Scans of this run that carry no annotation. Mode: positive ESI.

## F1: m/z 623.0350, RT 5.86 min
peak_mz;Abundance (%)
623.0310;100.00
540.0052;95.54
477.9889;41.00
558.0145;37.43
393.9701;22.64
455.9863;20.27
475.9926;18.55
415.9733;16.00
413.9786;12.23
331.9538;11.64
541.0091;9.55
351.9572;9.19
457.9850;6.89
289.9455;6.12
353.9545;5.78
559.0137;5.05
395.9699;4.67
478.9797;4.18
391.9762;3.99

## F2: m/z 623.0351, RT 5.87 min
peak_mz;Abundance (%)
540.0059;100.00
623.0322;97.20
477.9922;43.08
558.0172;28.50
455.9876;23.49
393.9691;19.82
475.9946;16.57
415.9732;13.65
541.0071;12.81
413.9767;12.32
331.9547;9.01
351.9597;7.72
457.9859;6.59
353.9570;6.38
478.9895;6.00
289.9420;5.26
559.0209;5.06
333.9448;4.76
395.9648;4.66
416.9616;4.50
291.9417;4.08
287.9486;3.69

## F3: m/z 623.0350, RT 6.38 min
peak_mz;Abundance (%)
623.0312;100.00
540.0052;93.19
477.9883;36.67
475.9916;23.58
558.0168;22.72
455.9858;21.43
393.9698;19.30
415.9712;16.84
541.0083;13.30
331.9525;9.77
413.9790;8.68
457.9804;5.55
478.9894;5.07
351.9622;4.82
353.9592;4.24
289.9467;3.92
349.9676;3.92
268.9872;3.89
559.0206;3.88
395.9645;3.63
373.9672;3.59

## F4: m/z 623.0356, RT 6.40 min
peak_mz;Abundance (%)
623.0319;100.00
540.0057;97.09
477.9884;32.84
558.0150;31.01
393.9728;19.38
475.9944;19.37
455.9868;16.57
415.9711;12.96
541.0082;12.61
413.9765;8.49
331.9561;7.80
457.9829;7.65
353.9547;6.86
289.9418;6.62
559.0223;6.56
351.9625;5.34
478.9921;5.14
329.9549;4.24
352.9535;4.11
290.9305;3.86
333.9478;3.66
391.9764;3.65

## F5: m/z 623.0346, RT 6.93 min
peak_mz;Abundance (%)
623.0323;100.00
540.0050;96.68
477.9896;34.59
558.0168;33.61
475.9947;18.60
393.9705;18.35
455.9910;17.88
541.0073;14.29
331.9543;11.63
413.9767;8.61
415.9739;7.76
351.9624;7.74
457.9857;7.01
559.0209;6.57
478.9920;6.23
353.9565;5.99
289.9441;5.78
391.9767;5.10
395.9670;4.90
269.9361;4.27
248.9778;4.22
290.9267;3.99
125.9919;3.54

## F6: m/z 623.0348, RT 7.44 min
peak_mz;Abundance (%)
623.0324;100.00
540.0052;85.36
558.0165;34.66
477.9880;31.71
393.9716;20.30
475.9964;17.70
415.9732;16.87
413.9780;16.74
455.9865;15.11
541.0103;11.60
331.9555;10.61
351.9574;7.25
333.9459;5.59
291.9365;5.47
457.9843;5.21
395.9672;5.20
353.9608;4.96
559.0164;4.95
248.9825;4.59
311.9508;4.55
478.9863;4.10
269.9362;4.07
354.9464;3.86
287.9490;3.78
456.9891;3.68
289.9477;3.63

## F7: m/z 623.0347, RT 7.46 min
peak_mz;Abundance (%)
623.0328;100.00
540.0059;99.05
477.9903;41.14
558.0177;39.23
455.9880;26.32
475.9929;18.59
541.0093;16.87
393.9702;14.69
413.9755;14.12
415.9722;11.07
331.9528;9.39
373.9605;7.86
287.9497;7.49
351.9643;7.19
289.9458;6.75
411.9809;5.85
291.9368;5.57
457.9815;5.25
478.9876;5.21
269.9376;4.89
333.9501;4.15
353.9560;4.10
290.9283;4.09
416.9643;4.04
125.9919;3.87
371.9656;3.86

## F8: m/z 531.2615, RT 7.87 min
peak_mz;Abundance (%)
531.2619;100.00
375.1695;17.70
319.1113;10.83
263.0434;4.22
376.1711;3.55
487.2925;2.36
416.1940;1.93

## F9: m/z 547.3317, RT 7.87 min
peak_mz;Abundance (%)
375.1716;100.00
509.2774;92.68
319.1096;63.92
431.2352;48.93
376.1789;29.15
432.2321;19.93
453.2153;12.93
320.1103;8.48
510.3140;7.82
510.2816;6.26
263.0522;6.18
527.3005;4.78

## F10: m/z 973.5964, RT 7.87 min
peak_mz;Abundance (%)
487.2977;100.00
431.2353;76.76
488.2964;25.81
375.1724;15.34
432.2437;13.53
376.1769;7.97
489.2999;6.12
973.5987;4.09
189.1130;3.19
484.7244;2.80
493.0769;2.58
431.4417;2.54

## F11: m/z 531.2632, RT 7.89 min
peak_mz;Abundance (%)
531.2607;100.00
375.1711;21.36
376.1681;10.53
319.1096;9.95
263.0385;5.86
320.1155;5.65
431.2306;5.01
333.1759;2.71
487.2907;2.44

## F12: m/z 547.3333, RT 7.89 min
peak_mz;Abundance (%)
375.1724;100.00
509.2780;94.58
319.1109;57.18
376.1771;32.62
320.1130;22.66
431.2328;21.14
263.0451;11.99
453.2068;10.67
393.1891;7.51
432.2340;5.86
510.2834;5.73
487.2919;5.66
488.3074;5.53

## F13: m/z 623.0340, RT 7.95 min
peak_mz;Abundance (%)
540.0051;100.00
623.0338;90.24
477.9886;44.82
558.0159;34.16
475.9945;24.04
393.9705;19.43
455.9881;16.66
541.0099;16.50
415.9730;13.30
413.9773;11.37
331.9532;11.16
351.9616;10.25
457.9807;6.30
395.9668;5.80
287.9500;5.54
559.0179;5.46
353.9559;5.31
478.9854;5.19
125.9918;5.04
269.9361;5.04
290.9287;4.45
292.9198;3.95
289.9449;3.68
291.9420;3.61
329.9599;3.61
349.9580;3.53

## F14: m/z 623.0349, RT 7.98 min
peak_mz;Abundance (%)
623.0319;100.00
540.0060;86.59
477.9883;35.23
558.0150;25.07
475.9934;18.74
455.9860;15.79
393.9698;14.25
415.9692;13.91
541.0078;13.79
331.9554;11.51
413.9751;10.69
351.9634;9.19
353.9562;7.06
125.9911;5.71
478.9875;4.66
456.9965;4.40
395.9687;4.38
289.9395;4.32

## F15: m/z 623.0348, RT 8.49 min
peak_mz;Abundance (%)
540.0048;100.00
623.0308;97.52
477.9894;48.59
558.0164;39.96
455.9854;30.98
475.9904;25.80
393.9704;20.87
415.9740;17.87
413.9779;17.63
541.0029;15.05
457.9833;10.09
331.9553;9.59
289.9430;8.02
287.9499;7.12
269.9357;6.55
329.9530;6.47
351.9587;6.05
373.9641;5.85
332.9427;5.65
353.9552;5.53
267.9403;4.97
559.0204;4.95
352.9432;4.58
391.9706;4.46
270.9816;4.36
290.9277;4.28
478.9865;4.16

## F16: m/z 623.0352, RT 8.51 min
peak_mz;Abundance (%)
540.0071;100.00
623.0306;96.23
477.9887;43.29
558.0136;32.42
475.9954;24.31
393.9721;21.51
455.9870;20.73
413.9810;16.80
415.9717;11.45
331.9548;10.41
289.9442;10.02
457.9810;9.46
541.0079;8.40
478.9891;8.38
351.9625;6.96
395.9648;5.95
559.0198;5.45
494.0044;5.16
373.9605;4.89
333.9488;4.39
287.9488;4.33
269.9352;4.21
290.9291;4.17
290.0061;4.04
329.9602;3.92
349.9633;3.90
456.9825;3.74
247.9271;3.64

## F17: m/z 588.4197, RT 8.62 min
peak_mz;Abundance (%)
588.4170;100.00
446.8387;8.31
414.2867;7.79
383.0989;7.41

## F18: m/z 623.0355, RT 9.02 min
peak_mz;Abundance (%)
623.0323;100.00
540.0069;86.20
477.9883;35.09
558.0169;25.50
393.9719;18.38
455.9870;16.89
351.9638;13.98
475.9937;13.83
415.9708;12.82
413.9815;12.10
541.0094;10.94
331.9555;9.53
457.9870;7.41
395.9676;6.57
311.9493;6.27
289.9419;6.14
391.9808;5.76
292.9220;4.64
352.9487;4.44
373.9620;3.96
291.9371;3.82
267.9426;3.65
329.9612;3.62
494.0069;3.54
333.9542;3.50
416.9529;3.36
125.9931;3.33

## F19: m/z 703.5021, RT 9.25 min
peak_mz;Abundance (%)
703.4957;100.00
563.5018;9.29
195.0005;6.29
186.9174;4.78
225.2252;4.78
566.5566;4.71
375.7435;4.44
565.5137;4.44
701.4968;4.44
286.2461;3.96

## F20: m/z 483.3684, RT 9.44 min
peak_mz;Abundance (%)
483.3640;100.00
173.0799;2.44
176.0650;2.20

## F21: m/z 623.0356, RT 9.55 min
peak_mz;Abundance (%)
540.0060;100.00
623.0311;86.91
477.9900;39.78
558.0153;34.80
475.9929;22.73
393.9685;16.60
413.9782;16.40
455.9882;15.69
331.9534;13.14
415.9726;12.82
541.0116;11.97
559.0167;7.78
353.9583;7.28
289.9422;5.90
351.9579;5.45
478.9899;5.42
291.9373;5.13
457.9881;5.09
395.9616;4.27
394.9784;4.07
329.9596;3.76
125.9916;3.70
269.9352;3.67
311.9449;3.57
290.9260;3.33
391.9752;3.21

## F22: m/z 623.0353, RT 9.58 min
peak_mz;Abundance (%)
540.0054;100.00
623.0327;97.82
477.9884;43.03
558.0157;32.25
393.9701;23.36
455.9883;17.99
475.9935;17.53
415.9719;12.55
541.0051;11.25
413.9792;10.46
331.9544;8.32
351.9608;6.40
291.9367;5.54
559.0222;5.50
289.9461;5.15
457.9846;5.11
287.9452;5.02
290.9242;4.66
353.9546;4.54
495.9939;4.38
292.9257;4.10
395.9648;4.02
416.9583;3.53

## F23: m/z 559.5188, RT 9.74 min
peak_mz;Abundance (%)
559.5185;100.00

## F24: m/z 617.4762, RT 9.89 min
peak_mz;Abundance (%)
540.0043;100.00
477.9880;76.90
558.0185;43.80
455.9888;26.20
413.9764;24.28
393.9728;22.38
559.5219;20.72
353.9520;18.57
354.9464;17.86
144.0078;17.61
247.9339;15.23
230.8498;15.00
560.5275;15.00
421.1911;14.53
125.9962;14.28
286.9985;13.81

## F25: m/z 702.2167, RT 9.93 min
peak_mz;Abundance (%)
355.0693;100.00
285.0122;47.46
359.0294;45.26
299.0598;36.79
195.0008;30.54
223.0661;29.25
371.0992;27.32
356.0738;26.12
429.0983;22.91
167.0520;18.03
297.0830;15.45
301.0625;12.51
361.0236;12.33
281.0528;10.95
286.0085;10.95
563.4967;10.86
287.0052;10.30
311.2628;10.12
431.0864;10.12
303.0192;9.84
149.0470;9.66
372.0981;9.29
362.0214;8.83
224.0668;8.47
373.0884;7.64
225.0418;7.54
445.1124;7.54
254.8242;6.71
538.5015;6.71
239.0961;6.44
300.0589;6.26
360.0322;6.07
97.1022;5.98
212.1201;5.98
117.0891;5.80
341.0120;5.80

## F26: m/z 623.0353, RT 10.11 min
peak_mz;Abundance (%)
540.0070;100.00
623.0326;94.33
477.9894;34.27
558.0179;29.37
475.9931;23.54
393.9696;20.25
455.9876;18.38
415.9724;16.31
413.9760;13.93
351.9604;11.66
541.0115;10.20
331.9532;8.27
457.9841;5.99
478.9865;5.61
269.9398;4.90
289.9434;4.71
353.9553;4.52
329.9587;4.38
287.9474;4.22
395.9619;3.85
291.9396;3.76
416.9668;3.72
559.0202;3.52
391.9708;3.41
290.9285;3.37

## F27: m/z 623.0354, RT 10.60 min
peak_mz;Abundance (%)
623.0324;100.00
540.0061;86.66
477.9905;41.05
558.0157;27.82
393.9701;24.57
475.9940;20.76
455.9874;19.12
413.9790;14.52
415.9728;13.17
541.0126;12.27
331.9553;8.94
289.9456;6.82
351.9622;6.75
269.9341;5.66
457.9821;5.41
478.9948;4.53
290.9266;4.44
559.0184;3.71
373.9650;3.63

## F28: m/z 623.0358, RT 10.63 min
peak_mz;Abundance (%)
623.0328;100.00
540.0062;99.46
477.9880;32.29
558.0164;32.27
475.9927;22.46
393.9707;20.92
455.9896;20.09
413.9775;13.10
541.0095;12.69
415.9706;11.36
331.9525;9.67
457.9833;6.94
289.9410;5.57
351.9619;5.37
395.9656;5.10
373.9632;4.95
559.0200;4.89
478.9898;4.64
353.9557;4.24
333.9495;4.19
391.9747;4.14
291.9407;4.02
311.9472;3.81
329.9564;3.81

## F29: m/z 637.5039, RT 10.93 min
peak_mz;Abundance (%)
637.5007;100.00
325.2375;6.71
335.2563;3.75
323.2065;2.01
115.0359;1.90
307.2219;1.82
635.5541;1.77
321.0840;1.64
326.2274;1.61
127.0374;1.56

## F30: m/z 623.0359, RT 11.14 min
peak_mz;Abundance (%)
623.0312;100.00
540.0057;87.33
477.9901;33.79
558.0178;32.04
393.9717;17.31
475.9935;16.90
455.9878;15.64
413.9794;14.82
415.9711;13.23
541.0059;13.11
331.9552;7.78
457.9843;6.78
351.9575;6.66
289.9440;4.89
353.9511;4.86
309.9494;4.78
349.9624;4.17
333.9494;3.89
354.9448;3.82
204.9703;3.58
391.9734;3.45

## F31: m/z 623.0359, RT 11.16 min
peak_mz;Abundance (%)
540.0052;100.00
623.0309;99.20
477.9893;35.29
558.0144;30.37
475.9936;21.10
393.9705;19.89
455.9849;15.38
415.9699;13.66
413.9818;10.54
351.9578;8.70
541.0082;7.91
331.9564;7.86
457.9810;6.49
353.9546;5.86
290.9267;5.14
274.9316;5.04
373.9602;5.04
478.9912;4.98
291.9396;4.42
289.9411;4.11
352.9420;3.91
416.9599;3.66

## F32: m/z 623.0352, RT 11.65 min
peak_mz;Abundance (%)
540.0066;100.00
623.0328;91.49
393.9669;38.78
558.0219;32.59
477.9946;25.57
415.9702;22.35
331.9522;19.05
475.9943;17.44
413.9768;15.24
455.9903;14.14
354.9402;13.80
226.9737;13.21
541.0027;10.50
373.9617;10.33
495.9915;10.08
539.9555;8.72
353.9562;8.38
351.9592;8.30
519.9998;8.30
329.9636;7.87
245.9382;7.79
457.9813;7.53
391.9816;7.45
395.9764;7.11
289.9387;7.03
168.0022;6.61
312.9856;6.18
248.9775;6.09
479.0011;5.76
538.0291;5.59
185.0309;5.42
176.0654;5.25
602.0071;5.25
141.0196;5.17
371.9740;5.17

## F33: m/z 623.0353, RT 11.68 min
peak_mz;Abundance (%)
540.0091;100.00
623.0278;82.76
415.9723;39.09
477.9867;30.53
558.0220;23.24
475.9940;20.32
331.9526;18.57
393.9715;17.79
455.9842;16.62
291.9437;14.39
413.9764;10.01
274.9350;9.62
541.0244;8.46
329.9522;8.36
101.9875;7.29
269.9447;7.29
395.9655;7.29
247.9397;7.09
247.9976;7.00
333.9556;7.00
238.9307;6.51
225.9371;6.42
411.9749;6.42
457.9870;6.22
479.0011;5.93
270.9806;5.83
265.9437;5.73
187.9571;5.54
394.9458;5.54
416.9487;5.54

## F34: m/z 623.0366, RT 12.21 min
peak_mz;Abundance (%)
623.0417;100.00
226.9502;64.79
540.0085;64.46
216.9245;46.32
90.9752;43.54
475.9927;42.14
414.9788;36.24
393.9638;33.45
477.9865;26.82
176.0607;25.78
558.0118;25.43
455.9909;22.99
160.0380;20.91
352.9679;20.56

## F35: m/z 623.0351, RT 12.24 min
peak_mz;Abundance (%)
623.0409;100.00
540.0035;71.58
333.1340;49.18
216.9227;43.69
329.9581;43.16
176.0652;37.16
443.1344;36.06
158.9594;31.14

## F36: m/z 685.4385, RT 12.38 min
peak_mz;Abundance (%)
685.4365;100.00
176.0616;1.89
683.4163;1.80
299.2289;1.61
616.9746;1.44
277.9107;1.42
287.0714;1.40

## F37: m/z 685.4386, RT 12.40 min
peak_mz;Abundance (%)
685.4340;100.00
546.9705;1.13
176.0600;1.11
360.0548;1.11
175.0336;1.04
230.1180;1.01

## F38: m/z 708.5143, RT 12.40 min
peak_mz;Abundance (%)
551.3293;100.00
663.4586;91.89
495.2634;84.57
607.3915;82.67
608.3962;57.13
552.3340;53.66
664.4550;27.64
496.2723;22.86
439.2065;18.85
609.3958;16.16
665.4477;13.23
553.3305;11.47
663.9532;5.86
647.4481;5.69
663.3859;5.53
298.0321;5.19
282.9749;5.03

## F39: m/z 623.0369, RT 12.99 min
peak_mz;Abundance (%)
540.0038;100.00
216.9249;72.75
623.0383;56.83
226.9503;46.96
351.9585;38.98
331.1989;38.02
204.9775;29.58
212.9096;29.11
548.4252;28.17

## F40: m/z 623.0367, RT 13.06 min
peak_mz;Abundance (%)
623.0399;100.00
539.9996;86.75
226.9549;81.58
216.9211;56.83
129.9876;27.67
477.9905;25.83
90.9771;23.62
351.0725;23.25
254.9334;22.50
158.9621;21.03

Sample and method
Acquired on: maXis
Treatment: Cholic acid
Time: 24 h
Setting: bioreactor
Dataset: Bile Acid Bioreactor Samples
